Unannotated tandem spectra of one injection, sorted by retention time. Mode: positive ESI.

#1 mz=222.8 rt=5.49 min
#Product m/z	relative abundance
118.9	16
134.7	9
138.9	16
163.1	29
165.9	25
167.1	23
168.7	24
176.8	100
178.7	12
193.8	33
206.9	11
207.8	40
208.7	18
218.9	13

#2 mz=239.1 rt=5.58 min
#Product m/z	relative abundance
81.0	8
162.8	100
182.8	21
192.9	37
197.0	24
209.3	7
212.4	15
213.5	17
214.5	24
219.9	22
224.7	2
229.8	7

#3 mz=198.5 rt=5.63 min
#Product m/z	relative abundance
82.8	19
84.8	100
95.0	17
100.7	24
122.0	25
149.7	25
163.1	56
165.9	29
169.8	28
176.3	28
177.9	28
179.9	45
180.8	76
182.2	18

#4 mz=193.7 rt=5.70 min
#Product m/z	relative abundance
120.9	11
146.6	4
148.9	4
160.5	7
161.6	68
177.7	4
178.8	23
179.6	100
190.7	2
193.6	6

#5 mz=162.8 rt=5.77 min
#Product m/z	relative abundance
88.8	83
97.9	100
100.9	92
105.0	31
107.0	75
112.6	34
116.9	16
118.8	20
130.8	27
134.7	5
144.9	88
147.6	11
148.4	39

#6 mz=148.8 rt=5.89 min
#Product m/z	relative abundance
84.7	5
92.7	5
115.8	4
116.7	100
120.7	3
129.9	3
130.7	9
132.6	26
134.5	17
138.7	5
145.1	7

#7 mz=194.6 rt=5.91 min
#Product m/z	relative abundance
109.2	6
131.4	5
133.1	11
135.0	5
147.8	2
149.4	2
161.0	4
161.7	69
162.7	3
176.9	3
179.0	8
179.6	100

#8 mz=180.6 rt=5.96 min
#Product m/z	relative abundance
117.2	15
120.7	5
122.0	7
122.7	12
147.7	21
148.9	25
154.5	28
155.8	8
161.9	32
162.8	100
164.6	22
165.6	44
166.6	15
180.9	18

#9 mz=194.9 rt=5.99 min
#Product m/z	relative abundance
89.0	3
97.2	6
106.6	2
149.4	12
159.5	6
160.1	4
161.7	53
162.7	20
167.0	4
176.4	25
179.6	100
180.6	20
192.6	3
194.8	6

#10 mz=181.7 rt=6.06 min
#Product m/z	relative abundance
104.9	46
123.0	46
136.7	20
138.8	16
149.2	76
162.9	79
163.9	9
165.0	21
167.3	100
167.9	5
181.3	64

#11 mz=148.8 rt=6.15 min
#Product m/z	relative abundance
81.2	12
114.5	5
115.2	8
115.9	12
116.6	100
129.9	21
130.9	9
134.5	29

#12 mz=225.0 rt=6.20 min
#Product m/z	relative abundance
139.0	20
147.7	12
161.6	10
177.7	28
178.7	100
188.9	15
195.3	21
206.7	25
207.8	8

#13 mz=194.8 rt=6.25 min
#Product m/z	relative abundance
94.8	2
131.9	3
135.1	11
160.0	3
161.7	36
162.8	39
176.7	7
178.9	30
179.7	100
180.6	8
183.5	9

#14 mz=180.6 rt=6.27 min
#Product m/z	relative abundance
102.5	15
104.9	28
105.7	20
121.3	33
123.0	44
147.8	4
148.7	34
162.8	100
165.4	25
169.7	11

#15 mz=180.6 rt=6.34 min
#Product m/z	relative abundance
102.0	11
121.1	2
122.7	25
137.1	4
147.8	25
148.8	22
150.2	8
151.4	8
152.7	31
162.8	100
166.6	18
180.8	6

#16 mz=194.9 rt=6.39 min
#Product m/z	relative abundance
80.7	7
132.8	23
137.8	5
138.7	2
148.5	2
158.7	3
161.7	100
162.8	47
176.7	10
177.4	3
179.7	92
180.7	14

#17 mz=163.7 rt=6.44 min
#Product m/z	relative abundance
88.7	16
104.8	9
106.8	17
116.5	19
117.8	7
118.6	14
123.5	10
130.6	11
131.6	40
132.7	7
133.6	69
144.9	32
148.6	40
149.6	100

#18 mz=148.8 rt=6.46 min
#Product m/z	relative abundance
83.5	2
84.7	10
101.8	6
104.9	13
107.6	7
115.6	9
116.7	100
129.7	9
130.6	25
133.9	7
134.5	44

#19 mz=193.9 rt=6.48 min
#Product m/z	relative abundance
59.2	7
89.9	6
150.9	2
160.9	9
161.7	63
163.7	7
164.6	8
166.0	2
176.2	4
177.1	4
178.8	32
179.6	100
180.7	2

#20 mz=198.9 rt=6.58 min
#Product m/z	relative abundance
110.8	18
120.8	4
124.8	4
135.1	20
137.0	16
149.0	4
162.1	11
166.6	100
180.8	34
184.4	18
188.7	5

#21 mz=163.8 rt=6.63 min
#Product m/z	relative abundance
84.9	13
103.1	30
104.9	42
105.9	41
106.9	36
117.6	11
118.9	60
130.5	69
131.7	57
133.6	95
138.6	15
145.0	7
148.3	22
149.4	100

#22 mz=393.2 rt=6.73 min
#Product m/z	relative abundance
112.7	8
148.9	100
150.8	10
166.9	43
168.6	10
245.0	3
259.7	7
260.4	8
261.1	6
279.7	17
281.0	11
314.9	6
330.7	5
379.5	23

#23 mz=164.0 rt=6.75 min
#Product m/z	relative abundance
104.9	14
106.8	15
116.9	12
118.3	14
120.1	14
131.7	51
133.6	75
134.8	17
135.7	5
145.2	37
148.5	3
149.6	100
159.6	11
164.1	3

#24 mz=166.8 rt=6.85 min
#Product m/z	relative abundance
82.8	10
101.9	8
104.8	60
105.9	4
120.1	93
123.0	7
134.7	45
148.8	82
151.6	16
152.6	100

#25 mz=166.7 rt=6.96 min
#Product m/z	relative abundance
71.9	20
104.9	34
105.8	11
106.9	12
120.8	29
121.6	22
122.7	6
124.7	49
134.6	82
135.7	33
147.6	10
148.8	100
151.5	7
152.5	80

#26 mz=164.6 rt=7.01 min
#Product m/z	relative abundance
101.4	9
104.8	35
106.8	8
117.9	7
120.2	7
123.2	5
131.7	59
132.8	17
133.6	68
134.8	29
135.6	7
147.1	9
149.5	100
150.5	65

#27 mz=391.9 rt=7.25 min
#Product m/z	relative abundance
112.7	4
149.0	84
150.1	6
163.1	4
165.7	3
166.8	41
167.8	5
255.9	5
260.5	21
278.8	100
279.7	8
320.3	5
366.8	9

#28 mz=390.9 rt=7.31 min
#Product m/z	relative abundance
110.6	3
112.7	6
149.1	100
166.8	73
246.4	4
260.5	28
278.6	62
303.1	9
319.6	5
347.8	5
356.9	7
366.1	6
383.6	4
389.2	6

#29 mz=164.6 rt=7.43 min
#Product m/z	relative abundance
89.8	27
100.9	7
104.7	57
108.7	4
117.9	9
119.6	26
131.6	78
132.7	36
133.7	71
135.9	39
146.4	6
149.6	100
150.7	75
164.5	6

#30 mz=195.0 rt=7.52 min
#Product m/z	relative abundance
73.0	11
105.9	9
119.1	8
130.4	6
131.6	5
148.7	23
160.9	7
161.7	49
162.8	54
163.5	5
176.6	8
177.6	4
179.7	100
180.6	7

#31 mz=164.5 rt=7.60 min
#Product m/z	relative abundance
89.8	4
105.6	3
109.2	4
118.6	2
119.8	11
131.5	18
133.0	34
133.7	46
140.8	5
146.8	4
148.3	4
149.6	100
150.6	39

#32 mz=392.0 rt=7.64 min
#Product m/z	relative abundance
112.1	11
149.0	100
149.9	5
166.7	33
174.0	2
248.9	4
260.5	19
261.3	3
278.8	42
279.8	15
281.8	2
337.4	5
338.1	4
363.3	3

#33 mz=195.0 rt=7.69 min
#Product m/z	relative abundance
72.8	6
84.8	12
90.8	20
134.7	5
152.9	8
161.6	64
162.7	93
166.8	5
168.6	7
179.5	100
180.5	15

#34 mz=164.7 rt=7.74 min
#Product m/z	relative abundance
89.7	9
104.4	5
105.3	8
111.4	10
117.5	9
121.9	6
131.9	37
132.9	62
133.6	61
136.1	8
146.4	7
148.3	10
149.6	100
150.6	33

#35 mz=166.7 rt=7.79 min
#Product m/z	relative abundance
104.8	23
106.9	2
120.0	17
121.0	7
134.5	42
137.9	4
148.3	21
149.0	100
152.5	87
162.9	4

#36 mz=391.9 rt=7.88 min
#Product m/z	relative abundance
112.1	2
147.8	2
149.0	100
149.9	7
166.8	48
167.8	4
180.6	2
256.4	3
260.5	23
261.7	7
278.8	60
279.8	13

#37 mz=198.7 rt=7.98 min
#Product m/z	relative abundance
110.6	9
120.4	15
126.7	13
128.0	9
152.2	6
154.5	8
162.6	10
163.9	9
166.0	36
166.7	100
169.8	11
178.2	26
181.0	57
184.7	7

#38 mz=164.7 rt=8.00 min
#Product m/z	relative abundance
100.7	5
103.9	6
105.0	55
107.6	11
117.9	16
119.8	9
131.7	29
132.7	37
133.7	54
135.5	4
146.7	17
148.4	12
149.7	100
150.6	48

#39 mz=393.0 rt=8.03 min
#Product m/z	relative abundance
121.0	10
148.0	25
149.1	100
149.9	33
166.8	46
167.9	50
168.8	8
259.9	17
260.9	21
279.6	81
337.4	6
359.0	7
365.3	13
376.1	23

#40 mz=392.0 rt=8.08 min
#Product m/z	relative abundance
112.6	5
149.0	100
150.0	4
166.8	50
167.8	4
257.0	3
260.3	16
278.7	50
279.7	11
372.6	5

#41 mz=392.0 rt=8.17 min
#Product m/z	relative abundance
112.6	7
149.0	100
150.0	3
165.8	2
166.7	43
167.7	4
260.3	13
261.5	5
278.7	40
279.9	9
374.0	3

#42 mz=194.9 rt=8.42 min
#Product m/z	relative abundance
93.0	4
111.0	9
116.2	6
130.9	2
150.6	14
161.7	91
162.7	54
167.6	11
176.3	4
176.9	6
177.9	6
179.7	100
180.5	25
194.7	3

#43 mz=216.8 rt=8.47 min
#Product m/z	relative abundance
113.1	9
127.6	8
135.7	37
157.0	32
159.7	76
170.4	6
184.7	13
187.6	11
189.7	8
194.8	21
198.7	100
200.0	4
202.8	27
206.9	18

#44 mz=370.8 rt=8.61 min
#Product m/z	relative abundance
128.1	7
146.6	7
237.6	12
268.6	20
298.6	3
310.4	4
312.6	13
341.5	7
353.1	13
354.8	100
356.5	10

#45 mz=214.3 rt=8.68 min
#Product m/z	relative abundance
128.6	9
134.8	5
140.6	16
157.6	100
168.7	10
171.1	12
171.9	7
177.9	15
196.8	13
204.6	6

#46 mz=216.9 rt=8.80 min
#Product m/z	relative abundance
110.8	65
153.2	13
170.0	4
171.1	8
178.7	17
180.9	25
187.9	22
198.8	100
201.6	23
203.5	13
207.9	29

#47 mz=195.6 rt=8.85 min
#Product m/z	relative abundance
84.9	9
88.7	10
137.9	11
148.5	13
150.8	24
163.1	100
163.8	84
166.7	14
175.9	5
176.5	7
177.2	6
179.3	4
180.4	73
181.4	51

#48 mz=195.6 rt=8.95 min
#Product m/z	relative abundance
70.9	9
88.7	28
118.6	6
133.0	23
137.9	23
152.5	16
159.7	17
162.6	64
163.7	100
167.0	8
179.3	23
180.5	41
181.5	44
195.3	32

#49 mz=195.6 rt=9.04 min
#Product m/z	relative abundance
88.7	5
106.7	19
132.0	3
132.9	19
138.0	8
138.8	6
148.8	5
162.8	21
163.7	100
176.1	6
178.9	6
181.0	19
181.6	21
192.6	9

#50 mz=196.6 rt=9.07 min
#Product m/z	relative abundance
163.7	100
164.8	11
167.3	3
178.6	7
180.5	4
181.5	41
182.4	5

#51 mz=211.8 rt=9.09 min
#Product m/z	relative abundance
104.7	36
117.8	31
127.5	14
139.1	29
148.8	100
150.0	41
153.1	12
164.8	19
169.0	13
179.8	75
193.7	29
194.9	70
197.5	50
199.6	40

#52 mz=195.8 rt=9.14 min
#Product m/z	relative abundance
76.6	2
84.7	2
88.6	5
129.0	5
132.9	4
160.6	2
163.0	12
163.7	100
166.8	5
176.8	7
180.0	5
180.7	29
181.5	40

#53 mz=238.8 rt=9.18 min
#Product m/z	relative abundance
152.6	5
162.9	100
191.8	6
192.7	12
210.5	5
221.5	12

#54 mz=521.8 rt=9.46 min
#Product m/z	relative abundance
266.0	12
319.4	20
333.7	54
351.0	34
359.1	16
362.0	19
395.6	100
402.8	95
404.6	19
409.0	24
409.8	29
475.9	14
504.7	27
514.8	12

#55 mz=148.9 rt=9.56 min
#Product m/z	relative abundance
87.7	13
92.9	3
116.6	100
120.7	5
129.2	2
130.2	7
134.4	59
138.7	4
141.4	9

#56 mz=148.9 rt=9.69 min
#Product m/z	relative abundance
72.9	8
84.9	5
87.1	23
104.9	25
115.1	12
116.7	100
130.1	8
134.0	10
134.7	35

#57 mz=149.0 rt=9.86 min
#Product m/z	relative abundance
84.8	4
101.8	4
116.6	100
130.8	15
133.9	4
134.7	51

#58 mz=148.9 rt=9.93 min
#Product m/z	relative abundance
85.1	9
105.0	5
116.7	100
129.8	4
130.5	3
131.8	7
133.7	7
134.5	40

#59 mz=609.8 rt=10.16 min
#Product m/z	relative abundance
221.0	8
267.0	15
284.7	57
285.6	5
298.4	28
354.9	100
370.7	8
372.0	4
386.6	5
468.7	14
475.0	9
488.8	5
552.1	10
592.8	9

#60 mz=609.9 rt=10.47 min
#Product m/z	relative abundance
238.5	6
256.0	5
268.9	3
281.2	2
284.7	35
298.6	11
329.8	3
354.9	100
370.7	6
372.7	3
386.9	3
415.0	10
418.6	2
421.3	6

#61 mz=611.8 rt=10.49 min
#Product m/z	relative abundance
239.6	10
266.8	8
267.9	15
269.9	15
281.1	8
284.6	31
285.6	30
298.8	24
299.7	10
354.8	98
355.8	100
356.9	18
371.6	11
387.5	13

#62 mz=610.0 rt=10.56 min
#Product m/z	relative abundance
238.5	5
266.9	10
269.0	3
284.7	59
298.5	22
316.3	3
328.9	5
354.8	100
370.9	5
372.7	8
386.4	8
463.1	3
488.7	7
591.9	7

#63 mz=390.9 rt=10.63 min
#Product m/z	relative abundance
112.4	3
149.0	100
165.8	3
166.8	48
260.4	14
278.7	63

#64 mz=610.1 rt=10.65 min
#Product m/z	relative abundance
238.5	15
266.9	9
268.9	12
280.6	3
284.7	34
298.7	19
354.9	100
370.7	5
386.0	10
386.7	5
415.0	4
483.1	3
493.9	3
610.0	3

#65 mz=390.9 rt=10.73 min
#Product m/z	relative abundance
112.6	4
149.0	100
166.7	58
260.5	13
278.7	84

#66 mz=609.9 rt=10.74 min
#Product m/z	relative abundance
238.3	6
240.8	3
266.8	7
268.8	11
282.8	3
284.6	37
298.8	13
354.8	100
358.1	4
386.5	4
498.0	3
523.8	3
546.7	3
592.0	3

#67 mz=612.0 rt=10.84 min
#Product m/z	relative abundance
269.0	11
284.7	27
285.8	24
286.8	21
298.7	12
299.6	6
300.6	22
354.9	39
355.8	43
356.8	100
372.9	9
374.3	6
578.5	5
592.4	6

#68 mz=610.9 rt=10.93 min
#Product m/z	relative abundance
238.5	6
239.7	6
267.0	11
268.9	6
284.7	40
285.8	15
298.7	18
354.9	100
355.9	49
372.4	5
386.4	12
401.1	12
418.7	6
580.7	5

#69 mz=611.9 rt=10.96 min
#Product m/z	relative abundance
238.7	8
269.0	10
284.8	32
285.9	15
298.5	12
299.6	17
354.9	48
355.9	100
356.8	33
386.6	10
387.7	6
401.9	6
578.8	7
582.1	8

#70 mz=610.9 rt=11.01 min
#Product m/z	relative abundance
238.6	9
268.9	7
284.7	30
285.6	4
298.6	16
354.8	100
355.8	23
370.8	4
373.4	3
386.5	10
414.8	7
488.8	3
489.8	3
576.7	4

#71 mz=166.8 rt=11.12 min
#Product m/z	relative abundance
78.9	5
80.3	7
106.9	4
119.8	25
122.8	7
125.0	9
134.7	39
148.9	60
149.6	3
152.5	100
166.7	13

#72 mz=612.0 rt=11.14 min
#Product m/z	relative abundance
268.9	9
284.6	41
285.7	19
298.7	14
299.5	11
300.6	17
314.6	10
354.9	100
355.9	91
356.8	78
372.7	9
386.9	16
387.5	8
489.9	13

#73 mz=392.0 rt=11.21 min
#Product m/z	relative abundance
112.7	3
149.0	100
166.1	4
166.8	57
259.7	7
260.6	15
278.2	8
278.8	64
279.7	3

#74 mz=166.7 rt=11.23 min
#Product m/z	relative abundance
96.6	5
104.8	11
106.0	8
106.7	4
119.9	29
122.8	5
133.8	5
134.8	100
135.6	3
138.6	4
149.0	58
151.8	6
152.6	94
166.5	15

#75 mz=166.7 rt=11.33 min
#Product m/z	relative abundance
73.7	8
97.1	2
98.8	6
104.9	11
106.9	5
120.0	14
124.7	3
134.6	100
138.0	7
148.9	52
151.5	10
152.6	92
154.6	5

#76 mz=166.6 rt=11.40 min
#Product m/z	relative abundance
74.7	5
104.9	4
120.0	27
131.5	7
134.7	100
148.8	40
149.7	7
151.9	4
152.6	80
166.6	20

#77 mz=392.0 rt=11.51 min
#Product m/z	relative abundance
112.7	3
149.0	100
166.7	44
180.5	3
260.5	14
278.2	5
278.8	54

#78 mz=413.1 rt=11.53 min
#Product m/z	relative abundance
134.0	2
188.7	9
189.9	5
279.7	4
300.9	92
302.0	20
331.0	4
340.4	4
368.2	2
371.2	4
380.9	4
389.1	2
404.8	4
413.0	100

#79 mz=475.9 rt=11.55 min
#Product m/z	relative abundance
334.6	72
343.8	14
351.2	20
352.5	100
357.9	19
366.3	36
380.3	51
381.1	23
394.2	33
397.1	28
398.2	16
443.5	21
444.8	24
445.8	37

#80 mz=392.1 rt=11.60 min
#Product m/z	relative abundance
112.2	3
149.0	100
163.0	4
166.7	48
260.4	18
278.7	73
279.7	4

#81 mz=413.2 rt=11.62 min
#Product m/z	relative abundance
170.8	4
188.6	4
300.3	12
301.0	75
302.0	11
312.7	4
340.5	4
367.5	4
385.7	16
393.9	7
396.9	8
399.6	8
403.1	4
413.1	100

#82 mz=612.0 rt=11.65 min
#Product m/z	relative abundance
241.0	17
268.8	16
269.9	31
284.7	38
286.7	21
298.4	29
299.3	24
354.8	100
355.9	44
356.9	92
386.6	15
388.3	35
402.0	20
415.8	24

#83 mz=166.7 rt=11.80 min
#Product m/z	relative abundance
104.7	8
110.0	10
111.2	10
120.1	6
121.0	4
133.6	12
134.7	83
139.1	3
149.2	25
152.6	100
166.5	16

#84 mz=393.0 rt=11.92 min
#Product m/z	relative abundance
149.0	81
150.0	100
151.2	19
166.1	4
166.7	60
167.8	28
168.8	7
260.6	12
261.4	18
278.2	20
279.1	38
279.8	32
280.8	10
311.0	5

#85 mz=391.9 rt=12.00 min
#Product m/z	relative abundance
112.2	2
149.0	100
150.1	4
166.7	59
167.8	2
180.6	3
260.0	8
260.6	12
278.8	73
279.7	4

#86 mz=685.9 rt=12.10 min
#Product m/z	relative abundance
244.0	12
295.0	9
343.2	23
358.3	73
360.0	34
369.0	7
372.5	22
428.8	40
429.9	100
430.8	11
459.0	6
568.1	11
646.5	10
665.6	9

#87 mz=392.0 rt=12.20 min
#Product m/z	relative abundance
112.4	3
149.0	100
150.0	4
166.8	43
260.5	15
277.9	3
278.7	56
279.7	4

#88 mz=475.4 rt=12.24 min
#Product m/z	relative abundance
250.7	12
334.0	42
334.6	13
348.8	17
352.1	100
352.8	26
353.7	25
355.7	13
362.5	12
365.4	30
366.6	39
380.0	48
422.3	23
447.5	15

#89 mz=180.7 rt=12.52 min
#Product m/z	relative abundance
105.9	6
115.8	4
123.0	17
135.2	7
148.4	13
162.9	100
164.0	8
165.3	13
166.9	6

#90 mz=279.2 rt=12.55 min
#Product m/z	relative abundance
122.9	34
148.9	92
149.5	26
166.9	44
195.0	14
201.0	36
204.4	100
232.7	4
246.4	7
260.1	4
260.8	5
264.7	18

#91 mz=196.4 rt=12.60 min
#Product m/z	relative abundance
84.7	4
86.1	3
106.2	5
119.9	4
132.9	6
155.6	7
163.8	100
164.9	14
167.8	3
168.9	5
178.9	5
180.6	10
181.4	54

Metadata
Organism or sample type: Pseudomonas aeruginosa
Acquired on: LCQ Advantage
Preparation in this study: Culture extracts fractionated into seven fractions (A-G), each run in triplicate; LC-MS/MS on an LCQ Advantage ion trap.
Strain: PA14
Treatment: untreated
Title: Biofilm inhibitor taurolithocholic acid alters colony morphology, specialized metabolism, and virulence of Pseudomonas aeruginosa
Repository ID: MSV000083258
